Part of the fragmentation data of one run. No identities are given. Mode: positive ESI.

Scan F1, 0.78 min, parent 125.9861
<mz>84.9570</mz><i>100</i>;
<mz>84.9737</mz><i>46</i>;
<mz>88.0209</mz><i>55</i>;
<mz>88.9204</mz><i>33</i>;
<mz>99.9637</mz><i>24</i>;
<mz>106.9907</mz><i>43</i>;
<mz>115.0292</mz><i>47</i>;
<mz>124.0531</mz><i>44</i>

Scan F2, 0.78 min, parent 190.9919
<mz>81.9567</mz><i>13</i>;
<mz>87.0425</mz><i>9</i>;
<mz>98.9564</mz><i>9</i>;
<mz>104.9808</mz><i>8</i>;
<mz>105.9731</mz><i>9</i>;
<mz>113.0567</mz><i>9</i>;
<mz>116.9669</mz><i>7</i>;
<mz>121.9693</mz><i>8</i>;
<mz>125.9514</mz><i>11</i>;
<mz>126.9082</mz><i>8</i>;
<mz>126.9463</mz><i>8</i>;
<mz>126.9620</mz><i>7</i>;
<mz>130.0860</mz><i>8</i>;
<mz>139.9811</mz><i>12</i>;
<mz>140.9819</mz><i>9</i>;
<mz>143.9971</mz><i>11</i>;
<mz>144.9581</mz><i>8</i>;
<mz>145.0490</mz><i>11</i>;
<mz>147.9778</mz><i>8</i>;
<mz>148.9735</mz><i>9</i>;
<mz>149.9374</mz><i>9</i>;
<mz>149.9656</mz><i>32</i>;
<mz>150.9529</mz><i>8</i>;
<mz>154.9707</mz><i>13</i>;
<mz>156.1138</mz><i>9</i>;
<mz>162.0036</mz><i>9</i>;
<mz>166.9800</mz><i>25</i>;
<mz>167.9766</mz><i>100</i>;
<mz>168.2086</mz><i>8</i>;
<mz>168.9764</mz><i>40</i>;
<mz>169.0477</mz><i>11</i>;
<mz>169.9741</mz><i>12</i>;
<mz>171.0466</mz><i>9</i>;
<mz>182.0266</mz><i>11</i>;
<mz>184.0466</mz><i>10</i>;
<mz>184.9729</mz><i>9</i>

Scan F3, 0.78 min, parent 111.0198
<mz>79.0226</mz><i>60</i>;
<mz>87.0050</mz><i>86</i>;
<mz>88.0209</mz><i>89</i>;
<mz>92.0293</mz><i>13</i>;
<mz>92.9528</mz><i>30</i>;
<mz>96.0100</mz><i>45</i>;
<mz>97.0003</mz><i>56</i>;
<mz>97.0286</mz><i>62</i>;
<mz>99.0145</mz><i>100</i>;
<mz>106.0468</mz><i>43</i>

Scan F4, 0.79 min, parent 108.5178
<mz>97.0277</mz><i>27</i>;
<mz>97.5158</mz><i>82</i>;
<mz>98.2142</mz><i>14</i>;
<mz>98.5112</mz><i>100</i>;
<mz>99.5110</mz><i>38</i>

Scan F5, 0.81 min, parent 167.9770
<mz>97.9977</mz><i>21</i>;
<mz>98.9585</mz><i>35</i>;
<mz>100.9522</mz><i>17</i>;
<mz>105.0726</mz><i>8</i>;
<mz>105.9753</mz><i>14</i>;
<mz>116.9664</mz><i>40</i>;
<mz>121.9738</mz><i>22</i>;
<mz>124.0909</mz><i>10</i>;
<mz>124.9740</mz><i>20</i>;
<mz>125.0318</mz><i>23</i>;
<mz>126.0118</mz><i>16</i>;
<mz>127.9745</mz><i>16</i>;
<mz>128.0150</mz><i>21</i>;
<mz>132.9613</mz><i>19</i>;
<mz>133.9835</mz><i>14</i>;
<mz>139.9797</mz><i>16</i>;
<mz>142.0242</mz><i>21</i>;
<mz>142.0431</mz><i>25</i>;
<mz>143.9976</mz><i>14</i>;
<mz>144.9625</mz><i>60</i>;
<mz>145.0036</mz><i>14</i>;
<mz>149.0562</mz><i>31</i>;
<mz>150.0555</mz><i>21</i>;
<mz>152.1009</mz><i>24</i>;
<mz>152.9923</mz><i>25</i>;
<mz>162.0013</mz><i>13</i>;
<mz>163.9022</mz><i>13</i>;
<mz>164.9474</mz><i>18</i>;
<mz>167.9779</mz><i>100</i>

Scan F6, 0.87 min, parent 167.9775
<mz>82.0253</mz><i>7</i>;
<mz>84.9600</mz><i>22</i>;
<mz>98.9507</mz><i>5</i>;
<mz>116.9716</mz><i>7</i>;
<mz>118.9691</mz><i>11</i>;
<mz>124.0401</mz><i>12</i>;
<mz>124.9696</mz><i>2</i>;
<mz>125.9852</mz><i>8</i>;
<mz>127.0631</mz><i>11</i>;
<mz>127.9521</mz><i>6</i>;
<mz>139.9798</mz><i>15</i>;
<mz>140.9836</mz><i>11</i>;
<mz>141.0521</mz><i>10</i>;
<mz>142.9831</mz><i>8</i>;
<mz>144.0015</mz><i>7</i>;
<mz>144.9608</mz><i>10</i>;
<mz>145.0038</mz><i>13</i>;
<mz>145.1068</mz><i>5</i>;
<mz>148.9751</mz><i>14</i>;
<mz>149.9689</mz><i>34</i>;
<mz>151.0778</mz><i>4</i>;
<mz>151.0967</mz><i>7</i>;
<mz>151.1511</mz><i>9</i>;
<mz>152.0961</mz><i>11</i>;
<mz>154.0221</mz><i>8</i>;
<mz>162.0074</mz><i>12</i>;
<mz>164.0398</mz><i>14</i>;
<mz>167.9783</mz><i>100</i>

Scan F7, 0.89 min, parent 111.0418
<mz>78.0117</mz><i>28</i>;
<mz>79.0169</mz><i>61</i>;
<mz>87.0034</mz><i>23</i>;
<mz>87.0520</mz><i>3</i>;
<mz>88.0233</mz><i>27</i>;
<mz>90.0170</mz><i>18</i>;
<mz>97.0311</mz><i>42</i>;
<mz>99.0148</mz><i>55</i>;
<mz>99.9044</mz><i>18</i>;
<mz>100.0296</mz><i>25</i>;
<mz>101.0463</mz><i>22</i>;
<mz>106.0369</mz><i>22</i>;
<mz>108.0198</mz><i>28</i>;
<mz>109.0266</mz><i>20</i>;
<mz>111.0440</mz><i>100</i>

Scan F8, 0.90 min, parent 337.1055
<mz>97.1103</mz><i>54</i>;
<mz>161.0616</mz><i>39</i>;
<mz>166.0860</mz><i>26</i>;
<mz>172.0967</mz><i>33</i>;
<mz>172.1463</mz><i>39</i>;
<mz>181.9870</mz><i>3</i>;
<mz>186.0161</mz><i>43</i>;
<mz>186.9691</mz><i>25</i>;
<mz>188.1617</mz><i>32</i>;
<mz>207.0780</mz><i>30</i>;
<mz>231.9200</mz><i>12</i>;
<mz>233.0204</mz><i>42</i>;
<mz>233.2025</mz><i>8</i>;
<mz>249.1541</mz><i>14</i>;
<mz>250.0619</mz><i>21</i>;
<mz>252.9690</mz><i>26</i>;
<mz>254.8509</mz><i>29</i>;
<mz>256.7365</mz><i>34</i>;
<mz>257.0105</mz><i>28</i>;
<mz>259.9256</mz><i>34</i>;
<mz>262.1356</mz><i>33</i>;
<mz>264.9695</mz><i>41</i>;
<mz>268.1799</mz><i>28</i>;
<mz>268.8510</mz><i>35</i>;
<mz>271.0560</mz><i>26</i>;
<mz>276.2690</mz><i>35</i>;
<mz>278.2222</mz><i>17</i>;
<mz>294.1038</mz><i>30</i>;
<mz>297.0656</mz><i>34</i>;
<mz>298.9773</mz><i>19</i>;
<mz>301.8893</mz><i>37</i>;
<mz>318.9823</mz><i>27</i>;
<mz>319.1031</mz><i>39</i>;
<mz>319.2978</mz><i>30</i>;
<mz>335.1615</mz><i>12</i>;
<mz>337.1026</mz><i>100</i>

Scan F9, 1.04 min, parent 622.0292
<mz>167.0222</mz><i>13</i>;
<mz>229.9224</mz><i>14</i>;
<mz>236.9483</mz><i>18</i>;
<mz>246.9241</mz><i>13</i>;
<mz>272.9342</mz><i>18</i>;
<mz>274.9283</mz><i>29</i>;
<mz>286.0693</mz><i>14</i>;
<mz>289.9447</mz><i>20</i>;
<mz>291.9365</mz><i>25</i>;
<mz>291.9708</mz><i>25</i>;
<mz>293.1780</mz><i>14</i>;
<mz>328.9186</mz><i>14</i>;
<mz>331.9487</mz><i>20</i>;
<mz>333.9461</mz><i>22</i>;
<mz>337.0415</mz><i>14</i>;
<mz>338.8324</mz><i>22</i>;
<mz>353.0202</mz><i>28</i>;
<mz>373.0386</mz><i>16</i>;
<mz>379.8935</mz><i>16</i>;
<mz>389.8825</mz><i>29</i>;
<mz>391.4544</mz><i>31</i>;
<mz>393.9642</mz><i>21</i>;
<mz>413.9748</mz><i>14</i>;
<mz>416.9655</mz><i>24</i>;
<mz>432.3742</mz><i>21</i>;
<mz>455.9669</mz><i>19</i>;
<mz>468.8093</mz><i>19</i>;
<mz>512.0354</mz><i>15</i>;
<mz>523.4991</mz><i>16</i>;
<mz>540.0032</mz><i>49</i>;
<mz>543.0755</mz><i>15</i>;
<mz>559.0133</mz><i>16</i>;
<mz>559.0650</mz><i>18</i>;
<mz>581.3730</mz><i>14</i>;
<mz>618.0161</mz><i>15</i>;
<mz>622.0288</mz><i>100</i>

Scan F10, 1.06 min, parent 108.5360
<mz>86.9998</mz><i>85</i>;
<mz>93.0545</mz><i>54</i>;
<mz>97.0258</mz><i>100</i>;
<mz>97.9927</mz><i>100</i>;
<mz>102.0920</mz><i>8</i>;
<mz>107.0216</mz><i>27</i>

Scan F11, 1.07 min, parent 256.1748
<mz>87.0425</mz><i>40</i>;
<mz>89.0573</mz><i>40</i>;
<mz>102.0900</mz><i>32</i>;
<mz>102.9798</mz><i>37</i>;
<mz>103.0747</mz><i>45</i>;
<mz>114.0950</mz><i>32</i>;
<mz>121.8859</mz><i>17</i>;
<mz>129.0879</mz><i>46</i>;
<mz>133.0827</mz><i>37</i>;
<mz>139.0004</mz><i>46</i>;
<mz>142.0809</mz><i>33</i>;
<mz>162.0037</mz><i>38</i>;
<mz>163.0784</mz><i>14</i>;
<mz>169.0194</mz><i>56</i>;
<mz>173.1306</mz><i>32</i>;
<mz>177.1616</mz><i>37</i>;
<mz>187.0066</mz><i>30</i>;
<mz>187.0311</mz><i>22</i>;
<mz>187.1807</mz><i>10</i>;
<mz>205.9003</mz><i>33</i>;
<mz>210.8914</mz><i>35</i>;
<mz>215.0229</mz><i>27</i>;
<mz>229.1211</mz><i>55</i>;
<mz>236.0034</mz><i>47</i>;
<mz>236.9818</mz><i>25</i>;
<mz>237.2301</mz><i>23</i>;
<mz>238.2077</mz><i>31</i>;
<mz>239.0892</mz><i>37</i>;
<mz>239.1503</mz><i>100</i>;
<mz>239.1752</mz><i>12</i>;
<mz>251.0808</mz><i>41</i>

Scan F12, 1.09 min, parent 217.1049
<mz>101.0860</mz><i>2</i>;
<mz>105.0358</mz><i>16</i>;
<mz>109.0986</mz><i>15</i>;
<mz>110.9757</mz><i>11</i>;
<mz>139.0800</mz><i>21</i>;
<mz>149.9871</mz><i>20</i>;
<mz>158.0783</mz><i>26</i>;
<mz>162.1656</mz><i>7</i>;
<mz>168.2086</mz><i>2</i>;
<mz>168.8616</mz><i>22</i>;
<mz>175.9410</mz><i>30</i>;
<mz>177.9828</mz><i>16</i>;
<mz>178.0199</mz><i>9</i>;
<mz>181.0809</mz><i>15</i>;
<mz>183.0231</mz><i>9</i>;
<mz>183.1038</mz><i>24</i>;
<mz>189.8366</mz><i>2</i>;
<mz>190.0969</mz><i>11</i>;
<mz>192.9502</mz><i>13</i>;
<mz>194.9478</mz><i>23</i>;
<mz>198.0176</mz><i>19</i>;
<mz>201.1438</mz><i>4</i>;
<mz>204.0557</mz><i>14</i>;
<mz>212.1491</mz><i>2</i>;
<mz>217.1037</mz><i>100</i>

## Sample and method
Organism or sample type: Homo sapiens
Acquired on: maXis
Preparation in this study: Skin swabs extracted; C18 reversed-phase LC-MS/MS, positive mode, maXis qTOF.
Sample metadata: method: C18 reversed-phase, positive mode, maXis; material: skin swab
Title: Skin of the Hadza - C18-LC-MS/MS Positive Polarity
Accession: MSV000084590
